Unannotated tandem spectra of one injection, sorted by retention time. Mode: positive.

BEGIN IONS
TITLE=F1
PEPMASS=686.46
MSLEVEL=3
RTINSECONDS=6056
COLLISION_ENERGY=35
227.2663 249
326.2276 159
328.1230 252
395.1636 326
396.2599 199
422.9972 345
424.0396 237
441.2598 999
442.3240 732
460.3107 332
508.5849 164
509.4556 246
510.3309 179
527.4852 203
536.3901 218
537.3887 430
554.4248 514
555.4235 855
568.7781 123
572.6870 131
573.3153 117
668.5844 440
END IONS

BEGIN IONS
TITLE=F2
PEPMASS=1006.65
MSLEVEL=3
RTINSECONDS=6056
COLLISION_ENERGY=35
452.1383 112
519.1483 144
547.3540 119
646.2968 112
647.4138 101
667.4783 152
668.4049 999
669.7914 170
715.5577 114
746.2957 100
761.5767 126
776.2990 109
778.5507 676
780.6333 271
795.3807 102
847.2837 224
875.6882 488
891.5795 114
893.6271 703
961.2327 99
978.6306 173
988.7906 498
END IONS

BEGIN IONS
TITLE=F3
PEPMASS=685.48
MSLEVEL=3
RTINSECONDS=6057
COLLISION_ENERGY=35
199.1920 116
227.0386 57
228.9634 104
328.1053 101
342.1478 156
360.3554 109
395.0985 200
396.1644 46
412.8032 67
423.0421 187
441.4008 999
455.1958 125
459.3267 430
508.1286 210
526.2332 86
536.1024 244
550.5339 53
554.3674 579
567.3713 112
568.3160 58
572.7164 72
667.3956 241
END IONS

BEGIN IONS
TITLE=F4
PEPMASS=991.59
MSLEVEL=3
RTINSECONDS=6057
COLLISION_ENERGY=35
420.4390 362
423.2340 221
532.5824 280
550.8973 221
631.3556 679
632.4452 305
639.7592 261
653.9068 789
654.6478 237
667.4561 370
668.4474 897
762.6715 999
763.7542 407
831.3848 400
859.4762 469
860.5537 361
877.3827 341
878.5638 297
945.6274 214
955.6409 360
972.5533 859
973.7944 310
END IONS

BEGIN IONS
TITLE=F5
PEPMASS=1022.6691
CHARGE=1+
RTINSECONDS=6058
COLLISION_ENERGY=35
423.2331 33
441.3575 100
451.2304 28
469.2843 59
536.1965 41
554.3386 100
564.3286 40
572.3965 30
582.2924 105
663.4523 39
667.4100 90
681.3291 83
685.5103 999
778.3904 70
794.4996 84
863.4109 125
873.4685 36
891.4150 181
907.6064 26
909.6432 149
994.5868 28
1004.6660 515
END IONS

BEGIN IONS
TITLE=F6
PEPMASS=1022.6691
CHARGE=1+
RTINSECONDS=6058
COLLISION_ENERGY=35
441.3802 78
469.1597 56
536.2965 61
554.4219 84
564.3075 38
582.3456 127
663.4298 57
667.4667 95
681.3750 82
685.4641 999
686.4177 95
778.3135 60
794.4958 76
863.4305 103
873.4137 39
891.5017 221
892.5775 35
909.4614 183
986.5481 31
994.6653 38
1004.5557 493
1005.6217 90
END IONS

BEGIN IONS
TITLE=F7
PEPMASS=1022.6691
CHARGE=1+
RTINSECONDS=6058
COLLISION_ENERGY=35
441.3139 79
442.3049 119
554.6550 80
555.5194 98
582.3369 102
583.3373 179
584.3567 115
682.5095 114
685.4507 475
686.4493 999
687.5419 628
779.3407 101
795.5393 85
796.5323 128
864.4358 125
865.5524 114
892.5256 159
893.5151 214
910.6096 223
911.5963 200
1005.8623 406
1006.7407 524
END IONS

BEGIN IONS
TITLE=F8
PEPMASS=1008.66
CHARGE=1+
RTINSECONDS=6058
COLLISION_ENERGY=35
441.3328 84
455.3089 98
550.2051 121
554.4470 162
568.3478 404
631.2905 78
649.2761 129
653.3345 84
657.4329 89
667.3565 342
671.4684 538
681.3767 68
685.5094 999
764.1936 88
780.4769 160
849.5830 168
859.5239 111
877.5651 326
895.5697 473
980.6570 106
990.0503 72
990.6655 769
END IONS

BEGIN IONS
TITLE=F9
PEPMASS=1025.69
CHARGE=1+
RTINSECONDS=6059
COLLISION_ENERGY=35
555.3206 131
556.4707 136
583.5553 263
584.4469 188
669.4880 120
683.3978 142
684.4715 127
685.5054 203
686.5316 684
687.4910 823
688.5126 421
796.6711 113
797.5222 160
865.3613 191
866.4509 197
892.4126 149
893.4880 331
894.5914 297
911.8395 286
912.7158 154
1006.4850 311
1007.6731 999
END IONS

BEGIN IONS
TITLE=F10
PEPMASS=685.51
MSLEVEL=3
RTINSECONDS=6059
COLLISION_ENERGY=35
201.0507 55
227.1602 79
324.3046 42
326.1894 70
328.2198 147
342.2212 180
360.1423 142
395.2407 222
413.2803 46
423.1199 197
441.3002 999
455.2745 226
459.2133 211
508.1652 215
509.4133 95
526.2429 170
536.2667 262
554.3947 569
568.4745 59
572.3768 84
622.1029 41
667.5283 316
END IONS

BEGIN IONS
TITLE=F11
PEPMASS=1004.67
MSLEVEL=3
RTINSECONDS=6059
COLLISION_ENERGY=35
433.2957 85
546.2798 223
564.4603 140
645.3459 313
662.4517 103
663.3303 88
667.3718 999
760.3887 290
775.2745 129
776.4443 462
778.4630 136
818.5707 96
828.2955 143
845.3928 309
863.3783 114
873.5470 869
889.6888 76
891.4355 503
892.0464 104
905.5601 94
917.6648 154
986.6218 685
END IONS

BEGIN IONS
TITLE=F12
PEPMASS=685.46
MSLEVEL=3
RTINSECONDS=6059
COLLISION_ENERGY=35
227.1430 123
228.9986 66
281.1214 63
296.0513 71
326.1585 60
342.1997 86
360.1457 145
395.1223 209
423.1216 318
441.2683 999
455.2083 192
459.3278 170
508.1351 269
509.2719 123
526.4243 183
536.2489 252
554.3304 719
568.3821 89
572.4086 91
622.1688 60
649.4168 79
667.6111 266
END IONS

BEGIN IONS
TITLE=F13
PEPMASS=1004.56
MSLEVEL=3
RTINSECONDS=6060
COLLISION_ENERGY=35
328.1138 148
423.1813 133
451.0969 226
546.2167 285
564.2906 183
645.3208 342
667.5212 999
732.4799 139
742.3502 131
760.3881 475
774.9387 157
776.3214 703
792.5991 146
845.6262 374
863.2831 480
873.4204 554
891.3899 352
917.6537 259
958.6514 147
968.4954 160
976.5101 154
986.5659 643
END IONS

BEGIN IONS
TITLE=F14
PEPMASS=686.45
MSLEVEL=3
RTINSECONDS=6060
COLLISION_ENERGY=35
228.0529 161
328.3235 154
342.1407 112
361.3159 160
395.2668 111
396.2798 164
410.1509 141
423.1263 139
424.0984 134
441.1726 688
442.3472 999
455.1505 141
456.2153 122
508.2573 134
509.1777 209
510.2221 144
536.3896 236
537.2793 240
554.3771 339
555.4872 622
573.4485 137
668.4984 274
END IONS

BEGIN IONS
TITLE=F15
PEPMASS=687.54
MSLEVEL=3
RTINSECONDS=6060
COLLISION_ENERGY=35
328.1021 167
342.3170 77
361.0113 168
397.3656 134
422.7414 130
424.7841 157
441.4847 87
442.3062 601
443.3994 999
456.0133 113
459.3139 247
461.6564 68
464.3304 74
509.0720 168
510.1617 282
528.4112 90
537.3698 359
538.2014 83
555.3629 253
556.5443 709
570.4937 86
669.3248 461
END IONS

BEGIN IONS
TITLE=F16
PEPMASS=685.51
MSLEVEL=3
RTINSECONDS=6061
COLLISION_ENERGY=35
313.6279 284
534.8809 222
554.3782 999
END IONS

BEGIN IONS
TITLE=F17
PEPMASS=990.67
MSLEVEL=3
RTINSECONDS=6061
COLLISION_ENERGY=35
320.6156 145
437.3413 999
465.5620 141
532.1361 387
564.3013 135
665.7183 456
666.8412 282
667.8191 136
703.4458 171
718.0650 125
761.2484 332
762.2489 432
877.4651 685
END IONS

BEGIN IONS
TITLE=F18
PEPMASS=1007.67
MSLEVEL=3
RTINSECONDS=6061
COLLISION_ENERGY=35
470.5361 458
471.2702 328
555.4178 328
567.4918 315
583.5624 291
664.1072 554
665.2910 665
667.2713 819
668.9432 489
670.4908 999
734.3799 323
776.2283 290
777.8458 662
847.6989 647
848.4222 501
866.4865 340
876.3472 870
891.6532 334
893.3671 871
894.4087 340
962.6254 501
989.3862 464
END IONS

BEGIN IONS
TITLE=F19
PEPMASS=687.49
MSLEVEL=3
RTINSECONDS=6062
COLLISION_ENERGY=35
201.5110 129
227.0779 170
228.0028 193
371.5951 135
396.1445 264
397.2002 232
409.4481 120
424.2182 159
425.1279 129
442.2451 999
443.3907 508
457.1478 146
461.3878 305
509.7031 291
526.4959 125
528.4094 161
538.1806 191
554.5799 145
555.3495 471
556.2354 466
574.3680 161
669.5928 472
END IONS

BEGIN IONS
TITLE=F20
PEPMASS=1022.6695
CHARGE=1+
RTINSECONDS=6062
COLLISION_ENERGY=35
441.2968 117
442.2705 82
554.3249 91
555.4082 138
582.3168 91
583.3499 166
584.3702 93
668.4033 123
682.4398 100
685.4642 571
686.4676 999
687.4535 599
795.5129 95
796.4645 134
864.6971 106
865.5033 130
892.5186 237
893.4896 300
910.5293 213
911.5720 229
1005.5807 367
1006.6365 631
END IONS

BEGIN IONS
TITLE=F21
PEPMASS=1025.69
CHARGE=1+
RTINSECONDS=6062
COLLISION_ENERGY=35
442.2746 162
582.4508 119
583.3983 181
584.3673 153
669.5458 149
682.4859 170
683.3303 144
685.5855 269
686.5131 800
687.4780 999
688.4264 513
795.4167 114
796.5055 143
865.4723 235
866.5040 252
893.6296 282
894.5396 311
910.4620 118
911.4265 197
912.5264 159
1006.6375 582
1007.6897 763
END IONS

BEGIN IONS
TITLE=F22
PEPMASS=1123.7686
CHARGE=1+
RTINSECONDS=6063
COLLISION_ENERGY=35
736.6855 204
1105.5848 999
END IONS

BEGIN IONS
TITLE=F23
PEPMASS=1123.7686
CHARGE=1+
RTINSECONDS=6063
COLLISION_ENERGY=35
366.6611 208
370.7577 712
712.0714 230
1092.9261 999
END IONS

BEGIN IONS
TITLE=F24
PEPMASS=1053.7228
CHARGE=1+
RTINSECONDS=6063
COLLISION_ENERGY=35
666.3967 445
685.3040 999
686.7227 316
839.5748 440
END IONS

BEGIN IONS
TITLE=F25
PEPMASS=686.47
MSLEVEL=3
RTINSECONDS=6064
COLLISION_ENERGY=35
201.0957 74
326.3597 68
328.2855 59
342.2817 125
360.2104 87
395.2200 77
396.4102 166
423.0118 114
424.3352 229
441.1572 519
442.3561 999
456.2191 205
508.6406 154
509.2948 184
527.2744 122
536.5865 60
537.4135 297
554.3229 185
555.3681 547
569.3121 79
650.5212 81
668.5508 212
END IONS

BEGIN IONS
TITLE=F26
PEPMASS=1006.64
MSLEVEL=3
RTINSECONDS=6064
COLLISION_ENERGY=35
433.2646 300
502.4265 147
519.5388 128
546.8525 197
554.6603 136
635.7015 144
646.7356 137
667.3231 192
668.7079 999
669.4852 481
734.5343 137
762.3972 210
776.5278 270
777.8176 291
795.6742 158
846.9619 183
873.6036 289
875.0729 329
892.3907 229
893.6312 299
918.4045 128
988.4856 525
END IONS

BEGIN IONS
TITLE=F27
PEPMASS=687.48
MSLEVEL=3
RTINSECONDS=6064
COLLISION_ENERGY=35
231.0011 207
281.1296 107
282.0844 107
283.1773 187
329.2394 174
413.0082 197
424.8705 908
442.1196 698
443.3666 999
455.3381 113
456.2615 506
457.2983 230
510.1791 480
526.5020 176
528.4225 229
538.1262 832
552.4460 204
555.0459 248
556.2160 771
624.5963 194
668.6317 200
669.5772 735
END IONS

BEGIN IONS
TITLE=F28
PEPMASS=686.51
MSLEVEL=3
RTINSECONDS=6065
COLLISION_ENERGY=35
227.0345 128
228.2353 95
325.3171 88
329.3599 186
395.3548 295
396.2264 252
424.2823 304
441.4203 474
442.3662 591
455.3719 102
456.0682 257
460.5970 223
492.1285 84
508.9807 155
509.9550 172
527.2620 212
537.5438 315
555.3636 999
573.2214 93
640.4263 85
650.6854 128
668.3415 455
END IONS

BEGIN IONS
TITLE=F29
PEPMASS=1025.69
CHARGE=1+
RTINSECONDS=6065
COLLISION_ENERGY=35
441.2668 118
556.3451 108
583.3541 140
584.4587 146
668.7061 105
669.6324 101
683.3682 143
684.3959 93
685.4531 254
686.5056 714
687.4886 999
688.5203 431
796.6545 192
797.5704 92
865.5071 174
866.7837 108
893.5714 247
894.5409 267
911.5581 201
912.5463 184
1006.5854 401
1007.6173 831
END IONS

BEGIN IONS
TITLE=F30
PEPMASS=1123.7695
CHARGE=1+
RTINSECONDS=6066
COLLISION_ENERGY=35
592.8345 999
807.4705 477
END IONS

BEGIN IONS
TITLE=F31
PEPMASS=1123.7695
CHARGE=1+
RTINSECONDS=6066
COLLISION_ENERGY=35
511.4010 280
550.0125 999
719.8417 454
END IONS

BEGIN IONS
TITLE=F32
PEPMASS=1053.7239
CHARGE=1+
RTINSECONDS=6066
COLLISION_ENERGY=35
581.9066 999
894.4618 276
996.0803 494
END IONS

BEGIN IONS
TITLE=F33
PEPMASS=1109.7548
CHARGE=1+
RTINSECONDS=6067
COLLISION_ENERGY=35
740.5267 999
END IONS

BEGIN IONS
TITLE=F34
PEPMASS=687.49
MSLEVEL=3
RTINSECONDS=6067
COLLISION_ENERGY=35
228.0348 122
325.8333 126
360.4214 125
395.9142 237
413.4788 108
424.3228 210
425.3315 268
441.2276 143
442.2966 493
443.4238 765
457.2315 247
460.4073 130
479.9921 112
509.0980 115
509.9889 260
511.4042 152
527.5523 109
528.4119 156
538.1769 315
555.3398 406
556.4595 476
669.3408 999
END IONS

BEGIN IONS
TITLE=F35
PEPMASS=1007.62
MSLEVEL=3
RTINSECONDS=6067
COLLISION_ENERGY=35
327.5000 127
547.2545 150
548.3021 369
635.4912 127
647.4744 148
648.1722 322
651.8807 253
665.4722 143
666.6473 338
668.3655 212
669.4476 529
752.4872 145
763.2130 152
778.5740 187
779.5768 227
797.3873 182
875.5763 344
876.6881 122
892.7935 121
894.6107 377
988.9412 205
989.7788 999
END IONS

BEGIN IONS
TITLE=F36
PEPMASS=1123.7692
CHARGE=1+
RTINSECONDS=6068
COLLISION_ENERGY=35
338.4886 999
822.9370 822
873.8085 643
1087.8704 880
END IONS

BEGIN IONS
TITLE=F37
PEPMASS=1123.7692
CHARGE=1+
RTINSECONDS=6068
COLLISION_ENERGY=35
995.7344 755
1018.6353 999
END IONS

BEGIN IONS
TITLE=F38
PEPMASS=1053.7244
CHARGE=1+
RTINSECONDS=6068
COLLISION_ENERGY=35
392.7454 318
448.3379 269
602.3791 999
874.6716 684
END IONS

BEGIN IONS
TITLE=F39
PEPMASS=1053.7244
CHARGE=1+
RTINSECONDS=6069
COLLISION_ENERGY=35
395.3015 144
440.8132 114
459.3863 276
554.4356 66
572.1354 163
586.2092 87
596.6244 145
613.8984 131
614.5919 81
685.3612 40
703.4954 999
826.6874 91
828.5953 58
842.4851 101
860.8185 58
877.3271 38
887.7623 233
895.0032 107
921.3906 41
941.2222 169
970.4044 70
1036.7417 922
END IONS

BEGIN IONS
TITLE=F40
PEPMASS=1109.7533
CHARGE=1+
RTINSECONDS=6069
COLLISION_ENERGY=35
475.4945 315
596.3716 374
695.6009 249
730.6965 312
734.7688 333
1023.6017 999
END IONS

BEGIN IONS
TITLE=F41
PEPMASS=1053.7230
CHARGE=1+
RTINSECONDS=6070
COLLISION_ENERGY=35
360.1656 110
429.4828 117
459.0491 123
554.1473 135
572.5064 60
582.6504 115
596.7112 56
614.3326 318
650.1176 92
695.1089 62
703.4834 999
713.4062 179
719.5780 121
782.6439 71
810.5480 217
842.6172 109
896.0177 80
941.3427 201
957.9802 67
965.4517 112
1026.5039 192
1036.6404 620
END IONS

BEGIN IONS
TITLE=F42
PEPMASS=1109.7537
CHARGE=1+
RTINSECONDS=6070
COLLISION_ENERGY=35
409.0909 400
510.3153 543
596.1049 150
626.5740 385
1062.3564 362
1090.7854 999
END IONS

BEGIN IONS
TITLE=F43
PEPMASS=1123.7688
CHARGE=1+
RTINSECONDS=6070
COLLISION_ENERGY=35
594.3173 704
597.3729 881
1093.1980 999
END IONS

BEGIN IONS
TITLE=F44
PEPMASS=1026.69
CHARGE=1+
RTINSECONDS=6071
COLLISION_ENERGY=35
584.5128 194
649.6500 119
666.4271 98
668.7795 114
670.2990 113
685.5615 141
686.4683 238
687.4152 999
688.4237 917
689.5934 443
782.5094 102
795.4735 129
798.5768 141
867.5347 109
894.7583 233
895.6570 363
911.5709 274
912.7628 242
913.6852 223
997.7570 105
1008.0306 199
1008.6389 900
END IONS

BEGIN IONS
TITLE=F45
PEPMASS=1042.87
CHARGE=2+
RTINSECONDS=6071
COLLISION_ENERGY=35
1352.6776 109
1681.0914 95
1758.0094 176
1849.7325 91
1918.8451 999
1922.1350 722
1928.2067 75
1931.9485 149
1932.6633 97
1938.0300 369
1946.9789 447
1949.0521 84
1954.4358 671
1957.4099 308
1959.7509 250
1968.1873 426
1972.7516 87
1975.9387 883
1984.9822 500
1986.0599 71
1993.1101 91
1998.3959 146
END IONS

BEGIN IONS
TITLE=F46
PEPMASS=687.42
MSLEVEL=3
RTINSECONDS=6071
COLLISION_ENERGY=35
227.1595 398
280.5529 446
325.8757 579
415.0745 534
424.1149 446
436.5125 267
442.2001 433
457.1021 328
461.2420 625
491.3196 458
510.1832 663
511.0003 133
528.3874 799
538.4320 367
551.6301 249
555.5790 200
556.5522 433
573.4059 411
628.7873 227
651.4759 999
END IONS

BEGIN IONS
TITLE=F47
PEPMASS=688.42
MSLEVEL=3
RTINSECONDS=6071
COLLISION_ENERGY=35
200.9819 722
205.0965 999
228.8118 739
296.1208 504
315.0249 369
328.2813 431
342.0756 928
368.5701 312
397.1545 337
441.3580 523
442.2014 296
443.1913 568
444.3193 901
460.7339 610
510.4971 533
526.0698 325
529.5648 652
554.7394 415
556.2399 549
575.3440 314
642.0352 452
652.6393 428
END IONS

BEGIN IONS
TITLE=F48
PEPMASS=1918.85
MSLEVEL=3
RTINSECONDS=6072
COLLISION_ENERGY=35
1464.4792 31
1715.1760 141
1784.8137 129
1836.6589 36
1849.5552 90
1857.6689 198
1859.7522 23
1864.7966 549
1867.8738 89
1873.2969 55
1881.4761 274
1884.2087 376
1885.6692 999
1888.7878 251
1892.4568 24
1894.6873 644
1897.1238 24
1898.7051 191
1901.9294 108
1906.3140 369
1906.9597 44
1908.1907 20
END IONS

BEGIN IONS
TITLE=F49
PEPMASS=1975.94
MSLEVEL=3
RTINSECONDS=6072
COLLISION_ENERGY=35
1817.7505 65
1842.5354 25
1844.6501 57
1852.9001 72
1853.5522 23
1896.1833 44
1903.6841 701
1930.4846 53
1937.8770 25
1940.3201 260
1947.8823 34
1955.3691 196
1958.0605 999
1960.1780 395
1962.4944 21
1966.1772 102
END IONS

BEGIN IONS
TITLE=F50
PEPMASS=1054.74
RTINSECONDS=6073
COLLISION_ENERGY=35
459.2981 100
483.2074 65
501.1890 38
554.2822 79
572.4230 77
577.8411 31
596.1594 122
614.2738 110
667.2674 33
677.2900 44
685.4228 93
695.3442 41
703.4657 999
713.2949 96
810.3325 72
826.5358 98
895.6051 110
905.3489 76
923.4447 184
941.5514 236
1026.5760 31
1036.5088 548
END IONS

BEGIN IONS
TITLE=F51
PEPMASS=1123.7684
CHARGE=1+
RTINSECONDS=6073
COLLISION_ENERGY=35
891.4467 999
1089.8445 389
END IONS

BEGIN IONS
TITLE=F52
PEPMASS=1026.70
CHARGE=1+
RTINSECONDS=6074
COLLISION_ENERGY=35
442.1664 157
555.4584 149
584.3384 292
585.3194 245
665.4067 161
669.3411 198
684.4761 140
685.7205 169
686.6173 453
687.6143 629
688.4941 596
689.4188 336
764.1309 129
780.0719 175
798.3756 153
894.5243 207
895.5416 251
911.4110 154
913.6222 144
998.2776 152
1008.1218 190
1008.7500 999
END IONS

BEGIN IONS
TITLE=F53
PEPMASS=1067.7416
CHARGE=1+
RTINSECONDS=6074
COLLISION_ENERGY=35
360.1645 70
480.5309 94
483.3131 154
485.0554 164
494.8510 56
496.9358 121
511.2225 66
662.7463 202
679.6022 176
685.6391 89
701.2466 138
707.5526 116
725.5953 367
801.8143 104
839.5184 170
917.6606 188
919.1493 551
938.7312 191
990.3232 163
1031.0115 61
1031.8860 205
1049.6558 999
END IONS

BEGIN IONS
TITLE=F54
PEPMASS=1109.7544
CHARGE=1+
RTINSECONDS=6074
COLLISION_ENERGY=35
516.2836 407
649.6179 228
687.0596 764
926.9226 999
END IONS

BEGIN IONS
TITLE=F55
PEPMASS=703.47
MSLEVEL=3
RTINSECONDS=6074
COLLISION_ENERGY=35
228.9623 37
245.0728 165
327.9926 71
344.1174 186
360.1409 127
413.1550 238
441.1269 268
459.3336 999
473.2194 244
496.2841 37
509.3865 45
525.5628 91
526.3323 160
527.3457 78
544.2115 171
554.2227 368
572.4301 591
586.3914 53
590.4492 59
657.5016 62
667.2322 81
685.3112 340
END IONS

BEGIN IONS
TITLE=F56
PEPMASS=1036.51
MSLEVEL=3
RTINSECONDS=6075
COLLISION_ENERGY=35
365.2389 84
422.9214 186
465.1906 137
483.2638 83
578.3385 191
596.4705 177
676.9036 173
677.5334 82
685.4037 999
695.5222 227
792.5043 175
807.8843 135
822.4991 225
838.8066 88
877.3118 436
878.7366 89
905.4744 391
923.4644 434
937.3059 110
949.3339 117
1008.4253 259
1018.6133 789
END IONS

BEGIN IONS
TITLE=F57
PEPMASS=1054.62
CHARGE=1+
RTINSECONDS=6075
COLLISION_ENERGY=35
370.1630 35
459.3116 104
483.2675 39
501.2145 50
554.3696 44
572.4178 108
596.3917 95
614.5031 82
677.5027 31
685.4556 97
695.3527 56
703.4777 999
713.3962 117
792.2676 33
810.4021 64
826.4962 86
895.5104 131
905.4790 62
923.5038 193
941.4868 181
1026.6241 48
1036.5427 535
END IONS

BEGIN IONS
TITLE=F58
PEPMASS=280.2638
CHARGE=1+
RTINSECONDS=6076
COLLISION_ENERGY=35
163.1532 21
165.0789 27
170.1229 20
175.1169 20
179.0762 35
184.0640 25
221.1504 20
245.1967 456
263.1906 999
END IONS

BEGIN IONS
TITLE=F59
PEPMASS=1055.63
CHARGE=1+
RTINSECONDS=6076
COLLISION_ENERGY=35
459.2376 157
572.3012 114
596.2385 145
597.2180 94
614.2388 87
615.3571 81
685.4626 138
695.3621 87
703.3516 999
704.4949 781
713.3956 99
811.3907 72
826.5062 100
827.3772 105
895.4985 160
896.4292 82
923.4326 179
924.4788 234
941.3018 201
942.5228 209
1036.5657 458
1037.6138 580
END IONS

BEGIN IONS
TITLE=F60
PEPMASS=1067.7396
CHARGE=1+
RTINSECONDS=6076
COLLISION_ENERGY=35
298.2913 113
383.1417 224
386.3435 205
936.4652 281
1017.9878 136
1049.3896 999
END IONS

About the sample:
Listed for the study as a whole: food metagenome, blank sample
Acquired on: LTQ-FT (Thermo Fisher Scientific)
Sample: food: Natto; organism: food metagenome
Study: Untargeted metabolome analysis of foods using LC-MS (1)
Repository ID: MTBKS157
